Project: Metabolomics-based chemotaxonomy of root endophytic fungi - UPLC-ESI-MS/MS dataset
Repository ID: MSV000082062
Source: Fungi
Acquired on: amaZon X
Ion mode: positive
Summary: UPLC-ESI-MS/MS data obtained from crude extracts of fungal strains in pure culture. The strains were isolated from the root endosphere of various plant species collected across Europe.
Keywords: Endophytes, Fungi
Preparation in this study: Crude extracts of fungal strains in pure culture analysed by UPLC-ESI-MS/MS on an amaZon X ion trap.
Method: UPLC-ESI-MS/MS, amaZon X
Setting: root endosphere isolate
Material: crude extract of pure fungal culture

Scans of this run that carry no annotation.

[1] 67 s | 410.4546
#m/z	Intensity
134.1637	7.7
162.1127	28.4
163.0201	5.4
190.0496	69.0
191.0397	5.0
283.1397	100.0
284.1362	14.6
288.8936	11.1
289.1022	11.2
383.2871	5.9

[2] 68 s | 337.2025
#m/z	Intensity
143.0706	38.7
189.0057	85.6
190.0832	8.6
205.0710	100.0
206.0429	18.6
221.0933	11.8
231.0280	23.1
249.0191	32.4
267.0248	90.5
268.0049	16.3

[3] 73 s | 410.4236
#m/z	Intensity
134.1235	13.0
162.1025	38.8
163.0064	3.3
190.0408	77.6
191.0300	11.0
283.1488	100.0
284.1646	25.0
288.2130	3.3
289.0364	23.0
383.2599	3.7

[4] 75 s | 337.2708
#m/z	Intensity
143.0485	27.1
189.0696	76.5
190.0494	8.6
205.0825	100.0
206.0989	14.0
221.0512	7.4
231.0590	26.3
249.0702	27.7
267.0422	69.1
268.0173	10.4

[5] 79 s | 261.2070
#m/z	Intensity
113.0930	6.1
136.0470	100.0
137.0436	6.8
147.0777	13.2
155.0259	12.2
197.0733	7.5
223.1066	5.3
233.0772	59.9
243.0797	5.8
244.0469	12.8

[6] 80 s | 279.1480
#m/z	Intensity
201.0429	30.8
219.0380	100.0
220.0041	20.7
233.1076	27.1
236.0529	21.0
260.0999	39.1
260.8883	19.8
261.2431	15.8
263.1120	35.8
269.0226	16.4

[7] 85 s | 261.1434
#m/z	Intensity
136.0790	100.0
197.0844	7.3
204.8837	7.8
216.1017	21.9
233.0918	73.2
233.9149	8.2
234.1776	8.5
241.1546	16.4
243.1089	11.2
244.1086	10.0

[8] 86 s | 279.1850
#m/z	Intensity
200.8056	15.3
200.9925	15.1
218.9958	100.0
220.0544	35.7
222.1360	19.3
233.1223	20.3
259.0560	25.3
261.1036	26.0
261.2927	13.9
271.0843	15.9

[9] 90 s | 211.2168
#m/z	Intensity
133.0843	38.9
138.1038	29.7
139.0842	30.7
173.0120	33.2
183.1486	100.0
184.2126	32.5
191.0844	48.8
191.9496	37.0
193.1542	80.6
194.1214	33.8

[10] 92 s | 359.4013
#m/z	Intensity
157.1595	11.7
254.0394	5.0
288.9604	8.3
296.8986	5.1
310.0532	6.5
314.1787	7.1
315.0939	7.9
340.1782	10.8
341.2994	100.0
342.3488	29.8

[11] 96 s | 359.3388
#m/z	Intensity
157.1063	8.3
237.1156	8.5
289.0530	9.0
315.0559	7.7
340.8986	11.0
341.2889	100.0
341.9977	10.5
342.3181	24.9
356.9592	6.8
357.2778	6.1

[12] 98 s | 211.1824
#m/z	Intensity
107.1391	35.4
123.0530	35.7
138.1468	64.5
153.0532	41.6
155.0556	48.3
170.1113	100.0
181.0447	42.6
183.2042	59.4
191.0473	29.5
194.0578	54.1

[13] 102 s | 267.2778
#m/z	Intensity
103.0746	7.1
115.1547	7.6
143.0853	49.3
188.9967	88.8
190.0282	10.4
205.0711	100.0
221.1143	18.0
247.2191	9.9
247.9584	15.8
249.1175	33.7

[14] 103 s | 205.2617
#m/z	Intensity
113.9904	8.1
147.1040	11.1
161.8960	8.2
162.9619	13.7
177.0573	14.4
180.8966	6.5
184.0845	13.5
186.0913	38.2
186.8683	100.0
190.0531	8.5

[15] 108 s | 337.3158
#m/z	Intensity
143.0519	25.0
189.0359	75.4
190.0068	11.5
205.0901	100.0
206.0963	21.4
221.1018	11.6
231.0436	28.3
249.0550	32.7
267.0665	76.8
268.0336	10.8

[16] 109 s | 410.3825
#m/z	Intensity
134.1226	5.0
162.0626	27.2
190.0508	68.5
191.1043	4.1
283.1501	100.0
284.1384	18.5
288.0649	4.2
288.8161	12.8
289.0984	18.0
290.1485	5.7

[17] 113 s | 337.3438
#m/z	Intensity
143.0697	31.3
189.0226	77.0
190.0245	10.2
205.0893	93.9
206.0569	14.8
221.0473	12.2
231.0732	22.9
249.0431	33.9
267.0456	100.0
268.0742	13.2

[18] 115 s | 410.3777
#m/z	Intensity
134.1438	5.5
162.1010	34.6
190.0409	56.8
191.0720	8.6
283.1367	100.0
284.1152	21.7
288.1651	4.3
288.9344	17.7
289.1166	11.1
312.1296	5.2

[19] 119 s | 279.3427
#m/z	Intensity
161.0300	14.8
177.0261	14.2
179.1582	26.7
218.9936	100.0
219.9914	19.1
251.1512	14.8
260.1243	44.3
260.2593	14.2
260.9536	14.0
263.1562	15.5

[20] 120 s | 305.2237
#m/z	Intensity
252.0219	38.6
265.9356	23.2
279.0530	22.2
280.8014	100.0
281.7801	30.0
283.0643	30.3
283.7704	26.2
285.9718	22.9
287.2026	57.6
289.1469	24.3

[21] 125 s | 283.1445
#m/z	Intensity
133.0812	100.0
134.1250	13.5
149.1425	9.0
163.0805	4.5
177.0848	90.3
195.0732	12.0
239.1373	20.0
247.2273	19.9
248.2046	6.5
265.2220	30.4

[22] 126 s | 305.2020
#m/z	Intensity
255.1464	9.1
269.1850	24.3
277.0743	14.3
278.2180	15.6
280.7633	100.0
281.7656	13.7
285.1782	11.9
286.0965	11.4
286.9488	11.9
288.2219	10.1

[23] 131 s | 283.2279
#m/z	Intensity
133.1127	100.0
134.0241	6.5
170.9594	5.6
177.0947	59.0
195.0836	29.0
221.0677	5.3
239.1127	16.7
247.2251	28.3
265.1878	45.1
266.1705	6.3

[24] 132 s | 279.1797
#m/z	Intensity
142.0533	12.1
200.9743	29.4
219.0511	100.0
219.9315	12.8
233.7540	16.7
242.9258	13.4
245.1655	30.4
259.9207	19.0
261.1056	17.7
263.1993	14.0

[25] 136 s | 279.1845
#m/z	Intensity
195.0153	9.1
201.0218	8.7
218.7770	18.2
219.0371	100.0
220.0882	31.2
230.9962	7.8
233.8986	8.2
245.2525	10.9
259.9990	11.0
261.0996	9.1

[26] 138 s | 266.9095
#m/z	Intensity
143.0368	52.4
144.0440	8.3
187.1157	7.4
189.0677	100.0
205.0801	68.5
220.0210	7.8
239.0503	6.4
247.0817	9.0
248.0254	7.1
249.0731	31.3

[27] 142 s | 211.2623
#m/z	Intensity
152.1154	52.6
155.0257	51.9
166.0219	38.5
170.1477	100.0
175.0131	55.2
181.0345	31.9
183.0660	47.8
188.9903	45.6
191.8656	38.5
193.0514	68.7

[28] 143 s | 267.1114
#m/z	Intensity
143.0462	52.4
147.0843	7.4
189.0191	100.0
190.1049	9.8
205.0712	57.9
206.0225	15.9
220.0166	8.2
221.0845	11.4
249.0494	35.4
250.0291	14.6

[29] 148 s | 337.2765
#m/z	Intensity
143.0638	26.5
189.0473	77.3
190.0541	9.0
205.0846	100.0
206.0833	13.6
221.0712	15.1
231.0234	26.0
249.0234	30.2
267.0577	76.5
268.0535	10.9

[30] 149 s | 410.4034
#m/z	Intensity
134.1067	7.3
162.0839	30.2
190.0598	64.8
191.0717	6.8
283.1237	100.0
284.1562	20.1
288.1183	7.0
288.8155	15.2
289.0718	18.1
290.0544	5.6

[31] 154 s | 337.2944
#m/z	Intensity
143.0368	29.2
189.0191	72.3
205.0654	100.0
206.0968	16.7
221.0867	15.9
231.0653	26.6
232.0705	6.5
248.9797	30.9
267.0362	77.2
267.9990	15.0

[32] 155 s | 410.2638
#m/z	Intensity
134.1411	11.6
162.0722	25.9
163.0715	6.7
190.0514	67.7
191.0261	16.6
283.1627	100.0
284.2078	26.9
288.9049	26.0
289.0886	13.8
392.1937	6.5

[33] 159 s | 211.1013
#m/z	Intensity
109.1445	16.5
112.0217	29.8
131.1466	14.5
138.0029	21.3
167.0223	28.2
167.1798	16.2
169.0842	20.4
183.1994	100.0
191.0240	17.4
191.9047	27.0

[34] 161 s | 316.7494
#m/z	Intensity
103.0971	22.6
115.0481	17.2
123.1471	100.0
128.1382	19.7
184.1304	38.1
244.1428	21.5
255.1254	20.4
286.1880	61.3
299.0138	56.8
309.0635	18.8

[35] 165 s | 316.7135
#m/z	Intensity
102.1133	100.0
115.0273	4.1
123.1188	26.3
133.0374	4.4
184.2142	9.6
244.1865	4.7
254.8556	5.5
255.1482	5.4
286.1177	13.8
292.1422	3.9

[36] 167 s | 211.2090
#m/z	Intensity
114.9596	11.2
138.1383	16.3
166.1157	14.1
170.1480	100.0
175.0532	15.9
183.0802	24.9
191.0289	22.7
192.8848	24.8
193.1951	13.7
205.1470	14.3

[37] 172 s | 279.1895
#m/z	Intensity
141.0396	18.5
201.0485	39.0
219.0974	100.0
220.0511	48.2
225.2457	21.3
231.9591	18.0
233.0956	32.7
260.0989	44.1
263.3229	31.1
276.8033	18.1

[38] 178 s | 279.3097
#m/z	Intensity
168.0639	16.2
205.1781	23.1
219.0559	100.0
219.1846	16.0
219.8715	16.2
245.2066	15.4
258.1477	15.1
259.9023	14.4
262.1422	16.0
271.0810	21.6

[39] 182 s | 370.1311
#m/z	Intensity
236.0046	73.6
271.8672	13.6
272.1540	23.2
307.1039	84.6
308.0648	23.6
347.6898	19.1
350.3386	11.7
351.0620	12.5
352.1363	13.2
355.0201	100.0

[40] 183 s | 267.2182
#m/z	Intensity
139.0536	10.7
143.0430	46.7
149.0792	11.7
189.0467	100.0
205.0203	99.8
206.0713	12.9
221.1176	23.7
248.0003	7.1
249.1119	41.2
250.0096	16.7

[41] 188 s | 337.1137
#m/z	Intensity
143.0687	23.8
189.0256	60.9
205.0616	100.0
206.0999	12.4
221.1066	14.5
231.0301	20.4
249.0412	31.2
267.0208	99.0
268.0287	10.1
319.0791	7.0

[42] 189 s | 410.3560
#m/z	Intensity
134.1758	4.7
162.0766	28.7
185.1392	8.1
190.0372	62.5
283.1594	100.0
284.1583	14.1
289.0171	26.2
391.1249	5.0
402.1642	24.5
402.6530	11.4

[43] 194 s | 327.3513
#m/z	Intensity
133.0709	100.0
134.0711	6.0
177.0711	34.2
178.0987	1.5
195.1294	1.8
219.0010	1.6
221.0872	13.6
239.0847	20.0
283.0952	14.8
309.1644	3.8

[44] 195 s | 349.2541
#m/z	Intensity
197.1158	45.3
235.9832	56.1
244.1163	100.0
286.1981	99.1
322.0648	67.9
327.7722	65.8
330.0882	82.8
331.2653	62.0
332.0045	65.6
332.1979	62.1

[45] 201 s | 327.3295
#m/z	Intensity
133.0924	100.0
177.0552	32.8
178.1705	5.4
221.0831	13.0
239.0422	13.0
283.1429	17.2
284.1529	11.0
308.0420	12.6
309.1116	15.3
310.0365	5.5

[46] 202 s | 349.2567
#m/z	Intensity
235.9877	46.6
279.0071	44.9
291.0598	47.9
311.7719	53.0
313.0720	42.9
320.0955	83.9
322.0641	100.0
330.1657	68.7
332.1548	63.2
333.0989	53.0

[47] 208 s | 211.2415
#m/z	Intensity
127.1103	12.3
136.9433	27.1
149.0290	7.0
151.1035	9.8
155.1965	22.1
170.1063	12.9
181.0777	12.5
183.1289	100.0
192.9951	29.5
194.1126	27.8

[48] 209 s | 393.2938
#m/z	Intensity
216.0560	31.1
300.0594	100.0
301.0725	16.2
333.0135	5.8
343.0590	7.9
361.0343	32.8
362.1127	4.6
374.1360	3.0
375.0766	40.5
376.0632	13.1

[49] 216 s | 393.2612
#m/z	Intensity
148.9781	25.8
300.0615	56.3
301.0493	28.5
348.0093	23.0
349.1571	76.8
362.0862	20.5
373.2133	63.0
374.2038	93.7
374.8092	19.8
375.1165	100.0

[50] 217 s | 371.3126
#m/z	Intensity
133.1040	97.3
134.0843	8.5
177.0853	100.0
221.1050	28.6
239.1388	9.3
265.0847	16.0
283.1165	29.0
327.1519	28.6
351.2035	6.2
353.1482	13.2

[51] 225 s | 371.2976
#m/z	Intensity
133.1147	100.0
177.0959	57.3
235.9887	29.1
241.1568	22.5
283.1241	17.6
307.0546	22.3
327.1848	22.9
353.1183	17.7
354.1558	23.3
355.0186	48.3

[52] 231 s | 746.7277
#m/z	Intensity
217.0674	1.7
226.1471	2.9
244.1053	4.3
488.2493	4.7
489.2785	2.4
514.6796	1.4
682.2376	100.0
683.2064	36.7
684.2617	11.5
728.2231	1.4

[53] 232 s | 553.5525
#m/z	Intensity
244.1004	100.0
245.0852	25.0
343.0122	13.4
495.0814	13.4
534.0913	17.4
535.0865	31.2
536.1926	35.7
537.1658	30.1
538.1439	13.4
545.8071	13.6

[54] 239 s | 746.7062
#m/z	Intensity
226.0928	2.5
244.1476	3.3
428.1795	10.8
470.2755	1.9
488.2344	4.3
643.2239	2.3
682.2568	100.0
683.2428	35.2
684.2297	8.6
728.1130	2.1

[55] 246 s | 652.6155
#m/z	Intensity
227.0730	2.7
244.0855	57.9
245.0674	8.7
246.1066	1.7
381.1469	2.1
409.2038	9.8
410.0118	1.9
440.1646	100.0
441.2197	24.3
442.2294	2.2

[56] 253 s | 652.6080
#m/z	Intensity
227.0786	5.5
244.0708	70.4
245.0580	9.0
381.3392	3.6
409.1694	9.2
440.2027	100.0
441.1821	28.4
442.1209	2.7
631.5335	2.3
644.1469	2.3

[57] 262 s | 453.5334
#m/z	Intensity
209.1190	8.0
210.1321	4.2
226.1427	7.1
227.2033	2.2
335.2076	2.7
336.2023	11.9
343.2061	2.2
417.2943	4.1
435.2492	100.0
436.2937	28.7

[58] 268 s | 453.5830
#m/z	Intensity
209.1318	7.7
226.1504	4.9
336.1551	10.6
337.1872	5.1
417.2445	5.8
418.0798	5.3
434.1578	11.1
435.2986	100.0
436.2700	24.7
437.1830	5.6

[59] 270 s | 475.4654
#m/z	Intensity
417.1190	16.6
444.1703	16.2
446.2501	16.8
456.0897	34.5
457.2389	71.1
458.2267	75.1
459.2045	100.0
465.0656	16.4
466.1270	22.8
468.8677	14.9

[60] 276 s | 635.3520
#m/z	Intensity
177.0954	29.4
221.0498	34.9
265.1299	27.1
283.1113	25.8
309.1089	41.3
353.1129	33.0
547.2213	87.6
591.2220	100.0
617.2065	40.6
618.1115	35.5

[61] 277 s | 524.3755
#m/z	Intensity
169.1444	11.4
197.1178	23.6
312.1558	68.1
313.1413	14.1
381.2679	15.3
409.1960	100.0
410.1967	34.5
505.2266	12.1
506.1141	12.2
507.1590	14.4

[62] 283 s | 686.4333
#m/z	Intensity
229.1801	12.3
245.0728	10.9
441.2223	16.2
458.1590	10.6
489.1736	23.6
556.2268	25.1
573.2064	74.5
574.1946	20.0
669.2304	100.0
670.2794	32.6

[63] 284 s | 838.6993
#m/z	Intensity
337.1776	10.2
365.2032	19.9
577.1783	16.7
578.2397	5.3
594.2114	100.0
595.2316	24.5
609.2196	22.3
610.1827	5.8
821.2743	17.6
822.2891	6.1

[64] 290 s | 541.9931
#m/z	Intensity
316.0159	100.0
454.0874	78.0
468.0886	57.1
470.0804	37.7
480.1335	59.2
496.0635	92.8
524.0942	55.3
531.2152	82.4
531.6448	38.8
532.1497	40.9

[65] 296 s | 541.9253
#m/z	Intensity
215.1217	49.0
316.1738	100.0
523.1514	30.9
531.1867	68.7
531.6891	77.1
532.2046	31.4
534.2484	22.8
534.7204	20.0
535.2350	40.6
536.1486	24.2

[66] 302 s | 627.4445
#m/z	Intensity
229.1291	20.8
230.1921	2.7
286.2042	2.4
360.2109	3.0
365.1484	2.7
383.2028	100.0
384.1751	21.0
399.2041	2.2
609.1661	2.2
610.1413	3.2

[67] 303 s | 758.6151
#m/z	Intensity
227.0761	2.7
344.1632	34.6
345.1846	4.7
415.1911	3.5
588.2103	100.0
589.1584	31.9
590.1575	1.6
641.2003	4.4
642.2496	1.9
740.2365	1.8

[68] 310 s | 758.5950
#m/z	Intensity
227.1351	3.8
344.1558	32.9
345.1473	6.4
415.1460	2.8
588.1833	100.0
589.1821	31.4
641.1988	4.4
738.1551	2.9
740.2936	4.9
741.2174	2.7

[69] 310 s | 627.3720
#m/z	Intensity
229.1273	26.8
230.1526	3.5
286.1583	3.1
337.1916	3.4
365.2226	2.7
383.1903	100.0
384.1918	15.4
399.1936	3.1
530.2070	4.0
609.1913	4.8

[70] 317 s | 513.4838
#m/z	Intensity
171.1304	6.2
199.1302	10.4
245.1016	100.0
246.0849	13.0
355.1511	8.7
373.1299	49.7
374.1691	7.1
414.1713	44.1
414.6528	13.5
486.1686	6.3

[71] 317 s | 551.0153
#m/z	Intensity
230.0558	31.9
231.1507	7.2
245.0657	10.5
263.1428	7.7
419.6814	5.8
479.1816	17.1
497.2107	20.2
498.2387	6.1
507.1931	100.0
508.1749	33.3

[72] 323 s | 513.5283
#m/z	Intensity
245.1122	100.0
246.0717	12.9
344.1672	24.3
355.2078	9.6
373.1177	57.0
374.1074	8.7
414.1646	31.5
414.6706	25.1
455.1755	5.3
486.1926	12.0

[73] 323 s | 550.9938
#m/z	Intensity
230.0860	50.3
245.0612	11.7
312.1396	13.3
321.1288	31.0
360.1266	13.4
435.1592	14.9
479.2496	19.3
497.1602	26.0
507.1753	100.0
508.1496	37.1

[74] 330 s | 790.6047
#m/z	Intensity
229.1339	28.7
383.1783	100.0
384.1973	24.0
408.1737	12.8
530.2225	71.8
531.2185	15.3
562.2211	17.0
754.2291	16.2
770.3761	14.1
773.2537	17.7

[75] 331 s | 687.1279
#m/z	Intensity
229.1438	83.4
440.2189	100.0
441.1767	38.5
572.1683	42.6
619.1844	32.7
667.2619	85.4
668.2053	57.1
669.2874	84.7
670.2466	69.4
685.2195	32.5

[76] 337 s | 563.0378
#m/z	Intensity
199.1081	3.5
227.0806	7.3
344.1704	100.0
345.1902	22.1
346.1013	3.1
463.6666	5.7
472.1724	48.9
473.1963	15.2
540.2029	5.1
553.6986	5.1

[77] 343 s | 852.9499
#m/z	Intensity
380.3195	5.7
398.3140	31.4
399.3578	17.4
706.3657	79.7
707.4323	100.0
708.3789	29.6
812.8345	5.1
852.9581	5.3

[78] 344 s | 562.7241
#m/z	Intensity
227.0956	16.9
298.1449	8.7
308.1335	6.0
344.1230	100.0
345.1057	10.8
472.1841	54.6
473.1656	9.4
543.2627	10.9
544.1804	9.6
546.1462	7.1

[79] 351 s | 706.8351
#m/z	Intensity
398.3705	89.4
399.3297	48.1
463.2813	30.7
526.0555	17.4
560.3059	100.0
561.3285	58.7
594.2418	24.2
687.2241	22.8
688.1652	20.8
698.6921	19.0

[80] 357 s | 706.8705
#m/z	Intensity
399.2337	33.8
560.3145	84.1
561.3276	64.4
659.2291	41.4
686.2612	38.0
687.2103	61.6
688.1959	47.1
689.3056	100.0
690.2742	38.5
705.2883	47.1

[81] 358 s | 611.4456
#m/z	Intensity
298.1593	80.6
344.1018	48.9
499.2380	40.9
576.2214	42.6
592.2559	80.3
593.1960	100.0
594.2105	77.1
595.2307	57.4
600.5071	37.8
601.5776	51.8

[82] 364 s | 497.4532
#m/z	Intensity
235.1210	100.0
236.0974	12.5
367.9310	14.7
416.1117	9.7
437.1047	10.4
466.2238	13.9
478.1700	31.0
479.2001	43.2
480.2050	31.6
481.1651	21.0

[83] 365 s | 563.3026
#m/z	Intensity
344.1062	54.1
375.1109	100.0
472.1414	25.0
501.2413	19.8
544.1854	33.6
545.2179	77.0
546.2188	39.4
547.1882	33.6
553.2434	20.6
554.3910	22.4

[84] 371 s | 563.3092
#m/z	Intensity
245.1379	23.4
344.2067	32.9
472.2697	28.9
505.1386	22.0
543.2338	24.5
544.1708	53.7
545.2139	100.0
546.2274	51.3
547.1537	30.7
561.2639	30.8

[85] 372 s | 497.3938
#m/z	Intensity
235.1405	23.9
237.1119	10.7
385.9326	10.8
445.1887	17.6
461.1594	12.3
462.2770	12.7
478.1444	100.0
479.2302	91.1
480.1984	55.5
481.1820	56.8

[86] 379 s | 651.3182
#m/z	Intensity
244.0887	80.6
440.2053	50.5
537.2615	25.8
631.2430	77.2
632.1502	74.0
633.1478	69.6
634.2227	100.0
635.2751	45.7
641.6546	26.3
649.2674	37.3

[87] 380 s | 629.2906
#m/z	Intensity
383.1927	31.3
549.7750	29.4
594.2478	29.6
610.1484	58.8
611.2711	74.1
612.2570	41.8
613.1719	100.0
619.6639	44.2
620.2797	29.4
621.6228	28.4

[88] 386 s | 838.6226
#m/z	Intensity
372.2190	21.3
373.2442	3.2
440.2993	4.0
485.2581	8.4
513.2640	100.0
514.2676	30.9
723.4058	15.8
724.3511	5.2
820.3851	3.1
821.2724	5.1

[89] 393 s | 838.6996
#m/z	Intensity
251.1300	4.0
372.2635	17.9
373.2338	4.2
485.2730	10.6
513.2654	100.0
514.2656	29.6
576.2710	3.2
723.3719	11.1
724.3812	7.4
820.3328	3.8

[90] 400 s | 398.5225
#m/z	Intensity
136.0484	93.0
151.0754	44.8
157.1297	66.4
232.1064	46.4
244.1586	100.0
253.2244	47.2
327.2604	67.9
379.2043	82.5
380.1427	78.7
381.1242	69.1

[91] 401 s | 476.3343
#m/z	Intensity
344.0665	11.8
357.1343	12.6
363.2352	11.3
421.2266	14.4
439.1834	16.7
441.1823	12.6
456.1935	33.3
457.2120	100.0
458.2346	34.4
459.2010	74.7

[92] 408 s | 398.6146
#m/z	Intensity
137.0214	100.0
242.1324	51.3
244.0902	26.5
338.1850	27.6
353.1993	47.9
357.7060	21.4
365.2076	25.1
379.2484	76.9
380.2701	51.5
381.2122	42.0

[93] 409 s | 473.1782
#m/z	Intensity
413.2263	17.9
419.2277	32.7
435.2435	19.8
437.2391	48.4
438.2515	22.2
453.2335	59.6
454.2248	44.2
455.2198	100.0
456.1965	50.8
457.1885	45.7

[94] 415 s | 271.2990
#m/z	Intensity
143.1782	34.5
173.1781	24.0
186.1466	27.2
208.1466	13.7
214.1572	40.2
229.0217	15.0
235.1192	54.2
252.0983	100.0
254.1779	32.4
254.8322	13.7

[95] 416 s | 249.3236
#m/z	Intensity
101.0617	3.6
115.0909	51.7
117.0773	14.3
133.0074	2.1
173.1193	100.0
174.1307	1.8
175.0781	3.4
221.1146	2.2
230.9754	2.4
232.0535	2.5

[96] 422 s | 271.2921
#m/z	Intensity
144.1333	39.9
186.1982	100.0
209.1125	21.4
213.0531	18.5
229.0215	16.3
234.0998	32.8
250.9735	40.3
252.2387	15.8
253.1120	54.3
253.8975	31.2

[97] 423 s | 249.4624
#m/z	Intensity
115.0987	91.9
117.1361	32.4
151.1073	22.9
173.0981	100.0
173.9858	11.0
221.0141	8.4
230.1357	10.7
231.1086	28.0
232.1452	24.4
233.1132	12.4

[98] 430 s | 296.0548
#m/z	Intensity
137.1096	7.5
159.1331	6.6
173.0939	7.6
193.1374	6.3
243.1942	15.5
261.2416	23.8
276.2180	13.4
277.1633	20.7
278.1861	12.9
279.2021	100.0

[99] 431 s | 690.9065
#m/z	Intensity
481.0233	44.4
578.1292	93.9
579.2195	44.3
590.2421	42.1
591.1971	33.4
670.8677	43.4
671.2431	100.0
672.2576	56.9
673.2835	73.0
682.2995	34.0

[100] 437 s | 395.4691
#m/z	Intensity
133.0666	100.0
134.0673	9.4
175.1020	6.6
187.0714	6.5
195.0966	11.1
203.1041	4.5
217.1515	6.8
229.1019	4.9
245.1230	5.9
247.0691	10.5

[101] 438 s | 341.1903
#m/z	Intensity
120.1285	1.3
145.0723	3.6
161.2055	4.9
163.0449	100.0
164.0618	14.8
175.0713	3.7
176.0072	20.1
176.9879	1.8
324.0912	10.2
325.0889	1.5

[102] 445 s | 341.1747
#m/z	Intensity
149.0271	27.0
161.0549	5.0
163.0303	100.0
164.0005	16.6
175.0395	4.6
176.0203	30.0
177.0197	30.0
250.0050	23.0
267.8883	6.9
324.0844	9.5

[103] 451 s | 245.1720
#m/z	Intensity
107.0564	41.5
120.1352	92.0
135.0531	45.8
161.0763	57.6
187.0587	42.1
189.1281	41.4
201.0551	45.0
217.0787	100.0
225.0915	41.7
226.0646	62.5

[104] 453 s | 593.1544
#m/z	Intensity
245.1131	27.8
378.1414	40.2
390.2123	50.0
473.2355	100.0
558.1762	20.4
573.1893	44.2
574.1853	65.6
575.0747	52.0
575.3514	21.9
576.0807	28.5

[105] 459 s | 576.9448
#m/z	Intensity
457.2921	33.1
461.2663	24.2
515.1665	19.0
517.1690	28.1
540.3110	22.1
557.2084	64.6
558.1212	31.5
559.2115	100.0
560.2130	30.4
566.0773	23.1

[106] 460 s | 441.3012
#m/z	Intensity
299.1092	27.2
328.1223	10.4
395.2505	8.7
405.2255	23.7
406.2524	7.3
421.1938	11.5
422.2652	22.0
423.2317	100.0
424.2700	44.4
425.2149	17.9

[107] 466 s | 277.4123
#m/z	Intensity
121.1338	37.4
135.1315	26.5
139.1422	30.9
165.1213	32.4
175.1463	37.1
217.1655	44.8
231.1720	31.2
235.1461	50.2
241.1462	64.7
259.1481	100.0

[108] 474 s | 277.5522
#m/z	Intensity
163.1017	45.1
175.1140	48.6
177.1158	41.7
179.1418	71.1
205.0840	100.0
223.0490	84.0
235.1026	90.2
243.1673	66.4
259.0937	68.8
261.1966	77.9

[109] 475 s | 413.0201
#m/z	Intensity
231.1813	21.7
284.1411	11.8
317.9792	15.0
335.9633	14.9
351.0431	15.7
366.1305	11.5
375.1443	10.1
393.2100	100.0
394.2489	35.6
395.2143	20.0

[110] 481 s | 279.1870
#m/z	Intensity
127.1240	41.7
135.1053	16.9
149.0916	17.6
153.1870	15.4
163.1185	19.2
173.1230	12.1
175.0716	15.1
233.2006	37.5
243.1426	46.5
261.1919	100.0

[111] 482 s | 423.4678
#m/z	Intensity
277.1263	27.0
295.1218	100.0
351.0793	78.6
369.1166	84.6
401.1356	40.6
402.1725	26.7
403.2335	55.8
404.2126	32.0
405.1847	39.0
406.2286	24.8

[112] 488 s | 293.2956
#m/z	Intensity
151.1239	48.8
155.1649	18.4
159.1206	30.8
177.0829	46.3
237.1112	11.0
247.0988	22.4
257.1718	25.4
275.1322	100.0
276.2040	11.0
277.2086	18.3

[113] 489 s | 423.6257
#m/z	Intensity
243.0949	36.6
283.1378	21.0
286.9770	26.7
295.1312	24.4
311.2939	16.6
404.1505	18.5
404.9565	25.3
405.2412	48.4
406.1839	32.8
407.2054	100.0

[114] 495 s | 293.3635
#m/z	Intensity
151.1192	20.2
155.1105	14.5
177.0957	21.8
229.1355	9.7
247.2201	15.2
247.9812	15.0
257.1182	20.8
275.1656	100.0
276.1746	9.9
277.1503	21.5

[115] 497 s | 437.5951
#m/z	Intensity
281.0751	28.0
303.0427	25.2
391.2467	23.4
392.2133	34.0
401.2605	29.7
418.1853	65.2
419.2660	100.0
420.2260	51.6
421.2000	80.3
436.0822	31.5

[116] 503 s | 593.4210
#m/z	Intensity
183.1509	5.1
217.1414	3.5
331.1425	100.0
332.1701	20.7
445.2480	50.4
446.1830	7.0
565.3082	17.5
566.2975	8.0
575.2283	4.2
576.1730	6.6

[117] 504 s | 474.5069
#m/z	Intensity
259.1911	10.9
276.2276	27.1
277.2378	8.6
294.2552	20.6
295.2357	5.6
437.1587	3.3
455.2862	8.0
456.2658	100.0
457.2930	27.2
458.2024	3.8

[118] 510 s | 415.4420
#m/z	Intensity
119.1284	100.0
120.1551	7.3
127.0912	8.4
133.0484	16.3
246.9896	4.1
259.0001	9.5
277.0127	9.7
279.0673	8.1
295.0623	39.5
397.1378	20.1
